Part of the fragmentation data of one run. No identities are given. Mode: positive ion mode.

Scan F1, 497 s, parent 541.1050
149.0454: 110 | 151.0419: 123 | 223.0839: 144 | 281.0538: 347 | 282.0465: 191 | 283.0496: 999 | 284.0470: 827 | 285.0472: 800 | 330.9640: 139 | 344.0160: 147 | 345.0092: 147 | 417.0299: 111 | 419.0310: 374 | 420.0302: 150 | 507.1049: 218 | 523.1363: 128

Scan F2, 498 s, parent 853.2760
73.0470: 77 | 149.0445: 57 | 207.0324: 162 | 208.0340: 37 | 221.0886: 37 | 223.0633: 138 | 223.0872: 35 | 224.0647: 35 | 266.9985: 312 | 267.9997: 97 | 268.9937: 135 | 281.0505: 441 | 282.0533: 189 | 283.0473: 262 | 284.0516: 40 | 297.0829: 39 | 341.0179: 517 | 342.0174: 230 | 343.0161: 394 | 344.0146: 97 | 355.0705: 999 | 356.0702: 693 | 357.0684: 899 | 358.0707: 201 | 359.0684: 95 | 371.1043: 83 | 372.0951: 63 | 372.1136: 43 | 373.0990: 103 | 374.0985: 52 | 416.0284: 32 | 417.0344: 63 | 429.0884: 198 | 430.0918: 184 | 431.0858: 317 | 432.0907: 103

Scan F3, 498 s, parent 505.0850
73.0475: 25 | 147.0648: 246 | 148.0607: 33 | 148.0683: 116 | 149.0441: 118 | 149.0617: 62 | 149.0714: 25 | 150.0452: 25 | 151.0423: 23 | 221.0842: 119 | 222.0827: 31 | 223.0819: 58 | 224.0787: 45 | 281.0497: 879 | 282.0520: 999 | 283.0497: 579 | 284.0507: 109 | 300.0594: 42 | 301.0550: 29 | 326.9626: 93 | 327.9659: 230 | 328.9629: 118 | 329.9686: 23 | 341.0155: 134 | 342.0173: 182 | 343.0148: 103 | 344.0160: 26 | 400.0102: 34 | 400.9721: 23 | 400.9919: 62 | 402.9835: 42 | 415.0383: 77 | 416.0384: 420 | 417.0367: 271 | 418.0389: 49

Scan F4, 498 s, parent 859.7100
235.1494: 32 | 347.3262: 33 | 355.0716: 68 | 377.3185: 43 | 521.3364: 39 | 579.4152: 73 | 579.4411: 282 | 580.4402: 115 | 581.4543: 196 | 582.4464: 100 | 582.4664: 97 | 585.4539: 35 | 683.0253: 50 | 726.2585: 34 | 753.5715: 31 | 858.2009: 999

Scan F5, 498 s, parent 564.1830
73.0499: 239 | 93.0750: 174 | 97.0681: 158 | 133.1023: 258 | 147.1168: 372 | 160.0789: 273 | 171.0894: 334 | 184.0922: 250 | 189.1629: 421 | 190.0627: 178 | 192.0947: 220 | 199.0902: 212 | 245.2331: 470 | 247.1428: 171 | 258.0896: 254 | 262.2496: 356 | 264.2384: 190 | 277.2685: 159 | 281.1852: 265 | 282.1863: 209 | 284.1887: 281 | 284.2348: 224 | 285.2256: 674 | 285.2528: 261 | 287.2506: 999 | 287.2617: 305 | 324.2868: 182 | 377.2438: 155 | 403.9846: 171 | 441.7962: 438 | 444.2907: 231 | 460.9504: 190 | 478.2456: 159 | 506.0161: 212 | 545.5176: 159 | 550.9955: 197

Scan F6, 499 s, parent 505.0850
73.0478: 51 | 74.0483: 25 | 147.0657: 267 | 148.0687: 117 | 149.0452: 101 | 149.0666: 21 | 150.0464: 75 | 151.0446: 31 | 197.1339: 23 | 221.0829: 153 | 222.0878: 80 | 224.0835: 24 | 266.0222: 20 | 281.0519: 999 | 282.0514: 978 | 283.0493: 838 | 284.0450: 63 | 284.0605: 53 | 285.0444: 45 | 299.0676: 47 | 300.0584: 50 | 326.9675: 210 | 327.9658: 251 | 328.9615: 162 | 329.9679: 40 | 341.0106: 24 | 341.0298: 57 | 342.0184: 163 | 343.0167: 140 | 344.0238: 50 | 400.9887: 27 | 415.0340: 105 | 416.0385: 416 | 417.0078: 30 | 417.0335: 206 | 418.0343: 91

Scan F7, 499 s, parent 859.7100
239.0326: 42 | 281.0552: 36 | 341.0075: 45 | 355.0719: 76 | 362.1686: 46 | 367.9704: 55 | 465.2639: 32 | 484.2131: 32 | 486.2087: 53 | 507.3113: 34 | 517.3868: 43 | 561.4733: 43 | 579.4341: 554 | 580.4445: 102 | 581.4266: 142 | 581.4527: 535 | 582.4397: 44 | 582.4651: 81 | 583.4897: 42 | 603.3905: 101 | 656.3888: 44 | 729.5965: 33 | 769.4435: 33 | 829.5261: 38 | 843.6075: 60 | 858.2062: 999

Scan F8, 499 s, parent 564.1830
81.0675: 112 | 97.1027: 158 | 119.0866: 121 | 123.0822: 134 | 133.1025: 218 | 135.1195: 131 | 161.1378: 316 | 163.1530: 112 | 188.0721: 150 | 263.2308: 526 | 267.1732: 199 | 269.1845: 109 | 279.1801: 125 | 281.0470: 125 | 284.2767: 117 | 285.0978: 218 | 285.2341: 999 | 286.2442: 264 | 287.2566: 109 | 288.2518: 256 | 291.1735: 125 | 297.1803: 172 | 307.2797: 142 | 325.2980: 120 | 327.3325: 144 | 393.2443: 174 | 402.9777: 234 | 435.2118: 163 | 437.1765: 131 | 441.7900: 236 | 441.8217: 268 | 442.8026: 259 | 525.3925: 131 | 552.4521: 142 | 562.3893: 117

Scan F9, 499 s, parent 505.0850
73.0466: 21 | 147.0653: 281 | 148.0670: 112 | 149.0396: 87 | 149.0509: 122 | 149.0672: 35 | 150.0447: 55 | 151.0418: 48 | 221.0786: 56 | 221.0888: 44 | 222.0823: 65 | 223.0820: 42 | 266.0205: 31 | 281.0503: 937 | 282.0515: 999 | 283.0495: 635 | 284.0474: 168 | 285.0500: 37 | 300.0631: 50 | 301.0555: 26 | 326.9662: 186 | 327.9661: 181 | 328.9589: 168 | 341.0158: 64 | 342.0161: 120 | 343.0169: 95 | 400.9890: 29 | 415.0361: 101 | 416.0367: 254 | 417.0347: 240 | 418.0350: 92 | 419.0248: 21

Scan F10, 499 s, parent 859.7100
279.2062: 89 | 377.3111: 49 | 411.2534: 52 | 441.1305: 48 | 579.4366: 684 | 580.4245: 281 | 581.4395: 296 | 581.4740: 210 | 582.4399: 64 | 587.2704: 64 | 682.6338: 52 | 748.2518: 98 | 830.2198: 59 | 843.7571: 64 | 858.2017: 999

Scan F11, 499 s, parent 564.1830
83.0880: 314 | 93.0660: 803 | 105.0694: 402 | 119.0877: 664 | 123.0760: 299 | 137.1351: 392 | 145.0607: 569 | 165.1637: 416 | 199.1138: 321 | 200.0729: 504 | 219.0706: 292 | 224.9626: 504 | 253.1569: 460 | 263.1483: 650 | 265.2475: 584 | 279.1803: 358 | 281.1932: 699 | 282.2888: 372 | 285.2464: 867 | 286.2295: 428 | 287.1097: 299 | 287.2591: 686 | 306.2858: 292 | 341.0185: 394 | 407.2845: 438 | 440.8091: 526 | 441.7977: 900 | 443.8015: 402 | 443.8295: 322 | 454.9417: 423 | 460.8182: 715 | 460.9496: 999 | 476.9961: 292 | 504.1096: 423 | 517.5439: 358 | 548.3634: 452

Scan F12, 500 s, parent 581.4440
89.0670: 420 | 148.0729: 579 | 177.0347: 282 | 204.1339: 303 | 223.1564: 510 | 241.1367: 434 | 243.0815: 248 | 244.1317: 372 | 261.1285: 310 | 268.9973: 434 | 275.1570: 365 | 282.0479: 255 | 283.0440: 289 | 283.0612: 351 | 296.2694: 289 | 309.1780: 338 | 341.0125: 448 | 345.2565: 413 | 357.0677: 282 | 402.9890: 296 | 414.2849: 344 | 422.0255: 517 | 460.9847: 338 | 464.0655: 372 | 471.3024: 999 | 476.0039: 682 | 481.3288: 400 | 525.3397: 331 | 537.3069: 372 | 541.1088: 323 | 541.1340: 249 | 542.1344: 827 | 542.3375: 276 | 544.2316: 262 | 566.4285: 406 | 578.5338: 255

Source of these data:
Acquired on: Xevo TQ MS
Study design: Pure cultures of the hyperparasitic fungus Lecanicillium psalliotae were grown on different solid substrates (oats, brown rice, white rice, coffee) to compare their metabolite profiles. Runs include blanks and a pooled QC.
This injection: run type: pooled QC
Title: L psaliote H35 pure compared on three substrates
